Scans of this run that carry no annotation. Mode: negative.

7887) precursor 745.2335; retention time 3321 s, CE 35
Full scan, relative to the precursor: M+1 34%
mass/charge, RelativeIntensity
546.2233, 100
547.2278, 81
269.0769, 56
545.2144, 40
270.0609, 31
476.3232, 15
271.1808, 12
564.3026, 8
477.3231, 7
475.3530, 6
565.1503, 5
729.3824, 5

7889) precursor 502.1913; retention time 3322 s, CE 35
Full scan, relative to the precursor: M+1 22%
mass/charge, RelativeIntensity
458.1763, 100
483.3472, 41
484.4742, 20
485.5268, 4
464.4122, 3

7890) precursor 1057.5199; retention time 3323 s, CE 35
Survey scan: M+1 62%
mass/charge, RelativeIntensity
701.5255, 100
523.5120, 25
745.5679, 23
757.3946, 11
907.5848, 4
595.3654, 4

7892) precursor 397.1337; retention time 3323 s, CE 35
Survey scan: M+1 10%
mass/charge, RelativeIntensity
259.0690, 100
243.0708, 54
240.9900, 33
261.1032, 8
213.0180, 4
379.2553, 3

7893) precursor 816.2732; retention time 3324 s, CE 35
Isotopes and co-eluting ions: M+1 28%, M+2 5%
mass/charge, RelativeIntensity
798.4371, 100
506.1944, 60
540.2044, 23
488.2022, 22
797.6924, 17
780.2468, 12
377.2330, 9
542.2939, 7
770.5538, 7
744.2526, 5
462.1747, 5
687.3574, 5
771.3900, 4
718.5401, 4
600.2957, 4
504.2003, 4
486.2057, 4
730.2726, 4

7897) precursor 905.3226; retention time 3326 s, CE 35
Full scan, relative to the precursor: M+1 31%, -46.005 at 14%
mass/charge, RelativeIntensity
632.1964, 100
776.3314, 32
887.4415, 31
600.3207, 16
861.1243, 9
308.2003, 8
886.7250, 7
503.2440, 7
359.2334, 6
614.1857, 6
873.2816, 5
480.1004, 4

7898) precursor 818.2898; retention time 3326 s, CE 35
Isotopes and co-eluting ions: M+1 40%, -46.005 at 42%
mass/charge, RelativeIntensity
542.3072, 100
799.3051, 31
506.2708, 31
800.3229, 21
488.2211, 15
524.3338, 12
541.6048, 10
774.2062, 7
507.1646, 6
773.2852, 6
781.3613, 4
523.5807, 4
782.3160, 4
470.2496, 3

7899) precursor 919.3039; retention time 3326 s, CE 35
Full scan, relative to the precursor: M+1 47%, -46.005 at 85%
mass/charge, RelativeIntensity
901.3557, 100
722.5772, 43
875.1246, 23
889.5246, 21
723.5330, 20
565.1336, 18
861.4316, 17
501.0427, 14
839.3884, 14
798.4941, 14
904.8279, 13
726.8974, 12
883.1176, 12
547.3414, 11
775.1588, 11
829.4209, 11
308.1531, 10
389.1562, 10

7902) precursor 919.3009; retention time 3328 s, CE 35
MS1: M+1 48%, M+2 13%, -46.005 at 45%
mass/charge, RelativeIntensity
902.2253, 100
743.4920, 50
844.3839, 33
845.4645, 28
791.4831, 27
875.9324, 25
890.4860, 22
888.2356, 21
848.0895, 21
860.3972, 19
739.6345, 18
276.2861, 17
489.5638, 15
897.8832, 14
790.3574, 13
722.2404, 13
563.3779, 12
522.3969, 12

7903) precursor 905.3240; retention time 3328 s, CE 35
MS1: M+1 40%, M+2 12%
mass/charge, RelativeIntensity
632.3652, 100
776.3422, 43
887.3625, 27
600.2866, 24
631.5539, 14
308.2106, 11
861.4315, 9
480.3128, 7
886.7474, 7
614.3407, 7
503.3168, 5
547.1603, 5
873.8180, 4
799.3330, 3
758.0179, 3

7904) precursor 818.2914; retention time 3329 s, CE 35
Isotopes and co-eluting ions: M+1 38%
mass/charge, RelativeIntensity
542.2215, 100
506.1834, 39
800.3382, 36
799.4180, 31
488.2238, 18
541.5739, 11
774.2419, 9
507.2651, 8
524.3351, 8
636.2448, 8
377.3049, 7
782.4874, 4
540.2230, 4
745.2109, 3
523.5976, 3
413.1714, 3
290.1937, 3

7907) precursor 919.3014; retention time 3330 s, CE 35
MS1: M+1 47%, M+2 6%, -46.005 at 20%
mass/charge, RelativeIntensity
901.8552, 100
844.3766, 46
875.9174, 36
527.2413, 31
641.3132, 27
876.6110, 25
744.5250, 22
874.2822, 22
401.2462, 21
547.1304, 21
902.7825, 19
862.5497, 18
752.4381, 17
859.7419, 16
747.3157, 16
296.8428, 15
816.1857, 15
533.8555, 15

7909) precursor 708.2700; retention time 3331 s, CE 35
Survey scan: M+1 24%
mass/charge, RelativeIntensity
308.1282, 100
690.3419, 9
272.2145, 8
254.0323, 7
689.5023, 4

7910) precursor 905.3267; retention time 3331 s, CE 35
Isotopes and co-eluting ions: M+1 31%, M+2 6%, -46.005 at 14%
mass/charge, RelativeIntensity
632.3064, 100
887.4650, 25
776.4067, 24
600.3113, 23
861.4035, 11
886.8071, 9
308.3066, 5
875.3229, 5
614.3881, 5
272.0245, 4
775.7110, 3
547.2671, 3
630.8657, 3

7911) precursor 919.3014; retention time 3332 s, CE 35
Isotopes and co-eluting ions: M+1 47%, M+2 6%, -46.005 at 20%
mass/charge, RelativeIntensity
902.7955, 100
367.3331, 67
798.3155, 51
877.4633, 40
821.3095, 39
551.1933, 37
859.6537, 35
898.3956, 34
618.3181, 32
547.0357, 31
873.5503, 29
567.3973, 28
844.4084, 27
843.1752, 24
294.9897, 24
833.1791, 22
426.3284, 20
876.6763, 20

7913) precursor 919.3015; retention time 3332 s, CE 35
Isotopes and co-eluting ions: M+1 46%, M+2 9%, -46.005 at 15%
mass/charge, RelativeIntensity
902.4971, 100
901.4114, 66
709.9631, 47
561.1847, 36
862.3238, 34
545.4052, 32
904.5113, 31
708.6400, 30
889.9990, 29
866.2673, 28
713.5098, 25
642.4684, 24
843.4575, 23
876.2655, 20
869.4521, 19
867.0695, 19
497.4081, 18
721.2831, 17

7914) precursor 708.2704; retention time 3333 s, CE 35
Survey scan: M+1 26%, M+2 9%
mass/charge, RelativeIntensity
308.1506, 100
690.1625, 12
254.0254, 8
290.1939, 7
272.1694, 6
664.2897, 5
391.3177, 5
672.2300, 4
545.8431, 4

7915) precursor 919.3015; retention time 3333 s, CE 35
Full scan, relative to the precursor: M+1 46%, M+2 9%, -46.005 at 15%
mass/charge, RelativeIntensity
902.9061, 100
547.1594, 71
759.1469, 40
798.0691, 38
875.4035, 37
686.3952, 30
565.3162, 28
845.5062, 28
784.7510, 25
633.4498, 22
877.5472, 22
488.4367, 21
542.2077, 21
648.4236, 21
890.6338, 18
831.1640, 18
612.6581, 15
849.2390, 15

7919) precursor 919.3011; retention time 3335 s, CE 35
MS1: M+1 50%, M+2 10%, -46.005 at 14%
mass/charge, RelativeIntensity
885.2188, 100
903.7721, 82
877.3069, 73
415.1326, 63
902.8815, 55
547.3017, 54
432.3948, 44
585.3887, 44
560.9468, 41
846.0344, 40
798.3526, 39
822.3174, 38
488.3343, 36
738.1038, 33
551.3650, 33
548.7687, 32
433.1649, 32
563.3272, 30

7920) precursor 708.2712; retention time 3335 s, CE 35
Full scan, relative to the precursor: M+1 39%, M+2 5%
mass/charge, RelativeIntensity
308.1605, 100
690.4293, 9
290.0554, 7
254.1914, 5
664.3091, 5
391.2861, 5
435.1918, 4
272.0905, 4
546.1519, 3

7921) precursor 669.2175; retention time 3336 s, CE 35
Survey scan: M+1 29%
mass/charge, RelativeIntensity
311.0886, 100
357.2485, 13
343.1903, 5
651.0971, 4

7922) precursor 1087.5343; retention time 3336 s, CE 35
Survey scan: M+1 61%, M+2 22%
mass/charge, RelativeIntensity
925.5984, 100
523.5153, 11
907.4749, 9
613.4921, 4
701.5900, 4
595.4088, 4
863.6832, 3

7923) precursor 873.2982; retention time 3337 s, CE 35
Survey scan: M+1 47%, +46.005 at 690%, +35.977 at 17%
mass/charge, RelativeIntensity
855.2482, 100
843.3575, 75
497.2476, 52
829.4860, 34
600.3047, 22
395.1743, 20
353.3242, 18
854.6000, 16
437.1302, 16
327.1349, 13
744.3809, 13
737.4720, 13
828.8279, 11
566.3141, 9
515.2344, 9
306.0603, 7
743.1872, 6
293.3003, 6

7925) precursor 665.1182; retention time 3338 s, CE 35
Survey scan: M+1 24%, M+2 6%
mass/charge, RelativeIntensity
621.1713, 100
579.3007, 39
391.3682, 3

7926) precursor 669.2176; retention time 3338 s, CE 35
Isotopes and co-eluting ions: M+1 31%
mass/charge, RelativeIntensity
311.1379, 100
357.1664, 10
343.1447, 7
651.3203, 4

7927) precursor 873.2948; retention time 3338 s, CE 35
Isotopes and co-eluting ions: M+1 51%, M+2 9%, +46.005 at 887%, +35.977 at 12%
mass/charge, RelativeIntensity
855.2755, 100
843.3738, 61
497.2568, 34
395.2089, 28
353.2978, 21
744.2684, 16
600.4261, 12
829.4451, 11
437.2430, 10
485.2568, 10
327.3121, 7
854.6242, 5
337.1165, 5
737.3988, 5
578.3829, 5
306.2148, 4
565.9554, 4
560.2206, 4

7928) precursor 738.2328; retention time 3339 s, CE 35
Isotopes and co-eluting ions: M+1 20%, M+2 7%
mass/charge, RelativeIntensity
562.2651, 100
720.1425, 37
676.3616, 24
658.3436, 18
702.3369, 17
576.3303, 11
694.3693, 10
518.3162, 10
594.4057, 10
614.3021, 10
544.2620, 9
646.3211, 7
578.3624, 7
678.0854, 6
634.4529, 5
690.4024, 4
392.3480, 4
558.3633, 3

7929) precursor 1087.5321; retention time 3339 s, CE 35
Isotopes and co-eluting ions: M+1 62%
mass/charge, RelativeIntensity
925.5939, 100
523.3759, 12
907.5494, 9
863.5437, 5
613.5954, 3

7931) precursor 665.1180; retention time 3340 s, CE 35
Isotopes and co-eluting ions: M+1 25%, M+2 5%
mass/charge, RelativeIntensity
621.2656, 100
579.2225, 34
391.2471, 10
620.1557, 3

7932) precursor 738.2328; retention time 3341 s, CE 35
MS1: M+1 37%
mass/charge, RelativeIntensity
562.1899, 100
676.2797, 28
720.2709, 28
702.2672, 16
594.3597, 15
518.3262, 15
694.2867, 13
658.2488, 11
544.3163, 10
576.2821, 9
614.3889, 6
578.2466, 5
634.3973, 5
646.2925, 4
678.2283, 4
690.0203, 3

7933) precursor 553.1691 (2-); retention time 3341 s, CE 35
mass/charge, RelativeIntensity
424.2543, 100
308.2144, 13
799.9756, 13
535.1450, 13
531.1833, 12
521.9858, 12
834.3185, 11
540.2314, 10
306.0765, 10
507.2889, 10
406.2594, 8
544.4066, 6
415.2051, 5
505.6104, 4
369.6341, 3
542.4584, 3
813.3859, 3
488.0615, 3

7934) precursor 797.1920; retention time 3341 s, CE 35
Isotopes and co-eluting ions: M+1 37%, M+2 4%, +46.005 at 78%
mass/charge, RelativeIntensity
545.2098, 100

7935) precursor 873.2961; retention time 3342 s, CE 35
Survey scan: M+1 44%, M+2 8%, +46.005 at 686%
mass/charge, RelativeIntensity
855.2850, 100
843.3055, 47
497.2761, 25
829.3587, 16
437.1493, 15
395.2532, 13
600.0944, 11
744.2215, 9
353.2661, 8
327.2221, 7
337.2220, 7
308.1597, 6
485.1468, 5
597.2108, 4
515.2705, 4
743.4891, 3
306.1099, 3
858.3557, 3

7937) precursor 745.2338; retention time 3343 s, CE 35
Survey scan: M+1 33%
mass/charge, RelativeIntensity
545.2328, 100
269.1359, 42
563.2745, 18
475.2991, 11
727.3599, 4
701.4169, 3

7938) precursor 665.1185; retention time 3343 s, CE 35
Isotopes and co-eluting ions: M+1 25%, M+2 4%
mass/charge, RelativeIntensity
621.1569, 100
579.2169, 36
391.3167, 23
392.3961, 5
417.1799, 4

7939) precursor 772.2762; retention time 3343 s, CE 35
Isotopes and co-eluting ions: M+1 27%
mass/charge, RelativeIntensity
740.1673, 100
308.1372, 51
722.2884, 32
680.2838, 19
431.2478, 18
696.3004, 7
753.9714, 7
704.2826, 7
710.4783, 7
552.3154, 5
596.1895, 5
654.1946, 5
709.8250, 4
728.4981, 3
712.2424, 3

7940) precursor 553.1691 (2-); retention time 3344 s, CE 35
mass/charge, RelativeIntensity
424.0723, 100
535.3463, 10
531.0945, 10
800.4501, 7
540.2687, 6
405.6264, 6
505.1693, 6
308.1493, 5
834.0923, 5
544.1619, 5
486.4225, 4
797.9788, 4
415.4099, 4
306.0258, 3
509.3825, 3
506.3547, 3

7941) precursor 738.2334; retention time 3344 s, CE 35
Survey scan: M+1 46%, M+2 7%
mass/charge, RelativeIntensity
562.2352, 100
720.1452, 33
702.2335, 22
694.2421, 16
658.3716, 14
676.2289, 13
576.4088, 13
594.2426, 10
518.2990, 10
578.3777, 7
632.5176, 6
544.2493, 6
614.3795, 6
620.1673, 6
678.2487, 5
622.2975, 4
634.3372, 3
560.3074, 3

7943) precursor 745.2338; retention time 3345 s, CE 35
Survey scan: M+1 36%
mass/charge, RelativeIntensity
545.2884, 100
269.1671, 37
563.3072, 17
475.1955, 8
701.3058, 7

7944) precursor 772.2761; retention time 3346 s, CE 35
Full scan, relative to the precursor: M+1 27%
mass/charge, RelativeIntensity
740.1356, 100
308.1828, 38
722.1813, 30
680.3192, 23
431.1727, 10
754.1354, 9
710.2953, 9
728.3786, 6
712.2071, 5
704.3011, 4
678.2628, 4
696.1516, 4
736.2396, 3

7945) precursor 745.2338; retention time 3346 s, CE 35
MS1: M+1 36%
mass/charge, RelativeIntensity
546.2817, 100
545.2209, 91
269.0750, 49
270.1089, 28
564.3033, 24
563.2629, 12
702.2210, 8
476.3175, 7
475.3184, 7
728.3491, 4
432.3400, 3

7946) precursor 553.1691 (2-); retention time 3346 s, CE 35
mass/charge, RelativeIntensity
424.0178, 100
535.3758, 15
540.1829, 14
507.1684, 10
834.3984, 10
506.2366, 8
272.1885, 8
833.4736, 7
415.2325, 7
544.3123, 7
254.1357, 6
531.2573, 6
505.3340, 6
764.5941, 6
509.3701, 6
789.9758, 6
800.3993, 6
308.0908, 5

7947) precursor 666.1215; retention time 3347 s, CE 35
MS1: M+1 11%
mass/charge, RelativeIntensity
622.2224, 100
621.2299, 60
392.2462, 37
580.3282, 33
579.1481, 23
391.2666, 17
647.2508, 4
393.4185, 4

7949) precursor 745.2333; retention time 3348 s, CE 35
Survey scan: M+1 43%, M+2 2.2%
mass/charge, RelativeIntensity
545.2252, 100
269.0867, 34
563.2719, 17
475.2747, 8
701.3363, 6
727.3246, 4

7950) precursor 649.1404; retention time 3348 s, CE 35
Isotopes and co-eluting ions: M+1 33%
mass/charge, RelativeIntensity
605.4589, 100
375.2372, 20
631.5444, 19
604.8196, 16
272.1010, 9
602.1632, 7
603.2250, 6
505.4114, 6
584.9029, 6
417.2330, 5
515.0967, 5
629.7480, 4
190.9789, 4
527.4343, 4
431.2822, 4
575.0720, 3
480.4536, 3
587.0728, 3

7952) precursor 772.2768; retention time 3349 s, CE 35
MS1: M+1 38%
mass/charge, RelativeIntensity
740.2652, 100
308.1172, 34
722.1973, 31
680.1518, 23
431.2542, 18
754.3165, 14
696.4641, 10
704.3208, 9
710.2679, 9
678.2656, 7
728.4994, 6
736.2286, 6
692.1937, 5
596.1277, 5
499.1486, 4
727.8959, 4
413.3467, 4
539.4430, 3

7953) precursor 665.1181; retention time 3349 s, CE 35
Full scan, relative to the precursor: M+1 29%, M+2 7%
mass/charge, RelativeIntensity
622.2361, 100
621.2433, 33
392.3044, 27
580.3358, 25
391.2870, 20
579.3517, 15
393.2733, 5

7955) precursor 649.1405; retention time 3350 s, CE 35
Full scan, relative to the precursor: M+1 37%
mass/charge, RelativeIntensity
605.2014, 100
603.1339, 9
272.2792, 8
479.8560, 8
631.1198, 6
511.2224, 5
506.1133, 4
468.7482, 4
612.6476, 4
481.3172, 3
254.0275, 3

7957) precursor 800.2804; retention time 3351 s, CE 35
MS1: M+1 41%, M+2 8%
mass/charge, RelativeIntensity
782.3602, 100
506.1650, 36
781.5590, 33
671.3184, 29
488.2077, 23
764.4344, 16
756.4156, 10
746.3032, 10
542.2430, 10
377.2230, 9
254.1640, 9
452.3281, 8
738.3519, 8
470.3787, 7
524.3264, 6
444.3085, 6
669.7551, 6
323.1214, 5

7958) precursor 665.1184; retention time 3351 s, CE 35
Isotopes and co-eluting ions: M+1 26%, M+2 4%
mass/charge, RelativeIntensity
622.2888, 100
621.2036, 68
392.2725, 40
580.2263, 30
579.2391, 29
391.2901, 19
393.3533, 6

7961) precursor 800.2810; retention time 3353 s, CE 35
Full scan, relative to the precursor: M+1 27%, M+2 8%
mass/charge, RelativeIntensity
782.2964, 100
671.3589, 29
506.1866, 27
781.3060, 21
488.2716, 12
452.2310, 11
377.3492, 9
764.3716, 9
756.4149, 8
763.7120, 7
738.3660, 7
542.2319, 7
290.0459, 6
602.2924, 6
470.2714, 5
653.2070, 5
755.6017, 5
746.2723, 5

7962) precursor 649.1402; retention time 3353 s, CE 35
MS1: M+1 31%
mass/charge, RelativeIntensity
605.4124, 100
604.6107, 22
613.1874, 12
631.3215, 9
355.2037, 5
480.9529, 4
603.2811, 3
514.2628, 3

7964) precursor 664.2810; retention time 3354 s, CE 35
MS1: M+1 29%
mass/charge, RelativeIntensity
391.2623, 100
620.2238, 7
621.3336, 4
646.1831, 4

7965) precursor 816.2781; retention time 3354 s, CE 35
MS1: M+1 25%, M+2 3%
mass/charge, RelativeIntensity
798.3524, 100
506.1871, 60
488.2032, 21
377.2247, 14
797.2664, 13
780.2747, 13
542.1127, 11
540.2230, 9
762.4039, 6
452.3113, 6
687.1698, 5
444.3138, 5
462.3887, 5
504.2546, 4
341.2512, 4
426.1303, 4
772.3334, 4
470.1514, 3

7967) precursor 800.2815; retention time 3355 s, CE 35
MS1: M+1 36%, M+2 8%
mass/charge, RelativeIntensity
782.3439, 100
506.1807, 29
671.4234, 27
781.4302, 14
488.2204, 12
542.1649, 12
764.2756, 12
452.2460, 11
377.1517, 11
756.3493, 10
323.2010, 9
470.1901, 7
738.3170, 6
720.4346, 6
602.3577, 5
746.3803, 5
254.2044, 5
584.2994, 5

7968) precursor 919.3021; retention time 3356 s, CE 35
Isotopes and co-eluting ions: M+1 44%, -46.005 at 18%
mass/charge, RelativeIntensity
901.2872, 100
367.0139, 27
889.6096, 27
870.7906, 24
743.1684, 20
861.2946, 18
563.4324, 16
873.0280, 15
336.9952, 15
757.2521, 15
901.9100, 15
894.8491, 14
741.3244, 13
845.4236, 13
791.1578, 12
831.0947, 12
900.4236, 11
874.5499, 11

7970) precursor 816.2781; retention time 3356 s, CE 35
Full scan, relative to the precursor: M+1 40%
mass/charge, RelativeIntensity
798.4289, 100
506.1424, 61
797.6267, 38
488.1295, 28
377.1867, 17
780.3008, 14
762.3142, 12
470.2367, 12
540.2152, 11
687.4304, 9
444.1879, 7
452.1989, 7
542.1990, 6
383.0891, 5
462.2525, 5
323.2434, 4
341.1474, 4
504.1023, 4

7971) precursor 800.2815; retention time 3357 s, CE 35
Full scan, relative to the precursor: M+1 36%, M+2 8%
mass/charge, RelativeIntensity
782.3223, 100
783.3796, 46
671.3185, 31
506.2707, 24
764.3325, 18
377.1890, 15
488.1955, 15
470.1772, 13
672.4424, 12
542.1265, 12
452.2183, 9
765.4218, 9
290.2282, 8
756.3726, 7
507.1785, 7
254.0515, 6
746.3626, 6
739.3923, 6

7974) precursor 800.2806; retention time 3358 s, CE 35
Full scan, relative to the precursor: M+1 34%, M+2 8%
mass/charge, RelativeIntensity
782.3348, 100
783.3238, 56
506.2197, 25
671.2943, 25
488.1890, 14
377.1512, 13
764.3318, 13
672.2844, 12
542.2792, 11
452.2778, 11
738.3068, 8
765.3474, 8
602.3815, 8
470.3217, 7
756.3394, 6
254.1542, 6
507.2752, 5
323.2032, 5

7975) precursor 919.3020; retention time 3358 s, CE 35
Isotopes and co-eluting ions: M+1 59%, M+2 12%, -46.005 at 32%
mass/charge, RelativeIntensity
901.2870, 100
875.1562, 35
799.4062, 31
871.2927, 30
743.3795, 26
742.3622, 25
883.3043, 24
525.1757, 20
859.3591, 17
485.2631, 17
547.2234, 13
869.9561, 13
609.2023, 13
495.4394, 12
741.3611, 11
861.0764, 11
545.4791, 11
486.0260, 11

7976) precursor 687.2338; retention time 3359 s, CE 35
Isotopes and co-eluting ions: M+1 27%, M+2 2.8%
mass/charge, RelativeIntensity
669.3380, 100
272.2137, 58
558.3389, 58
254.1840, 45
520.2169, 37
564.1372, 28
524.5457, 27
643.3491, 22
414.2409, 21
668.7133, 19
484.3268, 12
600.2847, 9
209.9878, 7
523.3957, 6
651.5402, 6
666.3967, 5
605.9454, 5
305.9771, 5

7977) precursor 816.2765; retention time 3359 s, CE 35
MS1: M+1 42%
mass/charge, RelativeIntensity
798.4572, 100
506.2145, 77
797.8242, 33
488.2828, 28
377.1770, 14
540.1552, 13
780.4752, 11
470.3232, 10
542.3266, 7
444.1498, 7
419.2401, 6
254.1948, 5
754.3186, 5
744.4464, 5
687.1332, 5
434.1533, 4
426.2534, 4
779.8578, 4

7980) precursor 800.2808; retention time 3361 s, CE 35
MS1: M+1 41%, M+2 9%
mass/charge, RelativeIntensity
782.3028, 100
783.3089, 47
506.2211, 32
671.3016, 31
488.3044, 15
764.3177, 12
542.2758, 10
377.1882, 9
452.2547, 8
470.1794, 8
323.2789, 8
756.3693, 7
672.4136, 7
738.4094, 6
746.3994, 6
584.2363, 5
254.1933, 5
290.1930, 5

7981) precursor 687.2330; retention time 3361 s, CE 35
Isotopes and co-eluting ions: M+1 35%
mass/charge, RelativeIntensity
558.2824, 100
669.4745, 93
272.1784, 87
254.1953, 55
520.2444, 47
414.2036, 46
668.8579, 36
524.4681, 28
643.3064, 22
564.1207, 20
523.5358, 17
600.4572, 17
209.9836, 15
519.5483, 14
525.5526, 13
599.7731, 11
625.2790, 7
642.4696, 7

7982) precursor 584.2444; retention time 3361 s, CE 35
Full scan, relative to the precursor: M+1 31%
mass/charge, RelativeIntensity
308.1335, 100
566.1733, 25
272.0455, 22
254.0711, 21
539.2319, 14
290.0219, 11
540.2662, 8
574.8240, 7
309.1559, 5
496.0689, 4
530.3683, 4
354.2186, 4
564.2121, 4
281.0883, 3
552.6311, 3
447.7825, 3

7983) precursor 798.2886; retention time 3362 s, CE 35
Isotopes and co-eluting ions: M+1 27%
mass/charge, RelativeIntensity
780.4930, 100
669.3806, 34
754.4047, 25
779.8683, 24
506.2402, 18
504.3528, 17
540.2823, 15
488.3029, 14
470.2751, 12
377.1652, 11
766.5121, 11
736.4008, 10
452.2485, 9
762.4036, 9
254.1233, 8
546.1523, 7
744.2995, 7
323.1332, 6

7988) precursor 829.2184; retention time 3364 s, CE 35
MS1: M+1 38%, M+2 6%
mass/charge, RelativeIntensity
785.2658, 100
810.9586, 8
605.2948, 3

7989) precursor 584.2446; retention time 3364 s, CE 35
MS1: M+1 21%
mass/charge, RelativeIntensity
308.2172, 100
254.1022, 19
272.1313, 16
566.2305, 14
179.1063, 8
540.3522, 6
289.9662, 5
574.8183, 4
482.9526, 4
498.2137, 4
308.8188, 3
402.2896, 3
410.2579, 3
536.2010, 3

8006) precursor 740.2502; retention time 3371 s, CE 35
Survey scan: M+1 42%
mass/charge, RelativeIntensity
680.2416, 100
722.2437, 28
564.2521, 20
308.1231, 8
704.3854, 8
660.4552, 7
272.1259, 6
566.3149, 3
636.1724, 3

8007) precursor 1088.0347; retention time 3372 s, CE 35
mass/charge, RelativeIntensity
925.5100, 100
926.5409, 11
549.5012, 7
745.5228, 7
731.5651, 6
523.4844, 5
455.4335, 3
793.6282, 3
551.5315, 3

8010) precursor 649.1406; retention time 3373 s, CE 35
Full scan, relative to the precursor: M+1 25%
mass/charge, RelativeIntensity
399.1899, 100
431.2440, 15
299.1158, 12
237.0779, 7
272.2371, 4
222.0932, 4

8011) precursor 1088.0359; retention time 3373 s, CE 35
mass/charge, RelativeIntensity
925.5366, 100
926.5475, 10
549.5601, 7
731.6929, 6
745.5807, 5
455.5056, 4
523.5025, 3

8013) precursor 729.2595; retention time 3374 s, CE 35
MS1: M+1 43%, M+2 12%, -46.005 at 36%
mass/charge, RelativeIntensity
711.0991, 100
685.3030, 75
607.4699, 55
699.3063, 43
533.4216, 39
545.2739, 39
268.9922, 35
665.8981, 29
666.5997, 28
499.5182, 25
399.0639, 25
683.2098, 21
684.5794, 18
229.1436, 17
308.1431, 17
677.3550, 14
254.0841, 14
658.8005, 13

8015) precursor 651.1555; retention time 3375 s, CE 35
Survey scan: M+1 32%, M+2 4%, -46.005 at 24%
mass/charge, RelativeIntensity
399.1761, 100
431.2478, 18
299.1867, 12
237.0266, 7
377.3631, 3

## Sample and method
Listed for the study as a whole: Petroselinum crispum, blank sample
Mass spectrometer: LTQ-FT (Thermo Fisher Scientific)
This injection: cultivar: Paramount; tissue: root; organism: Petroselinum crispum
Study: LC-MS analysis of parsley
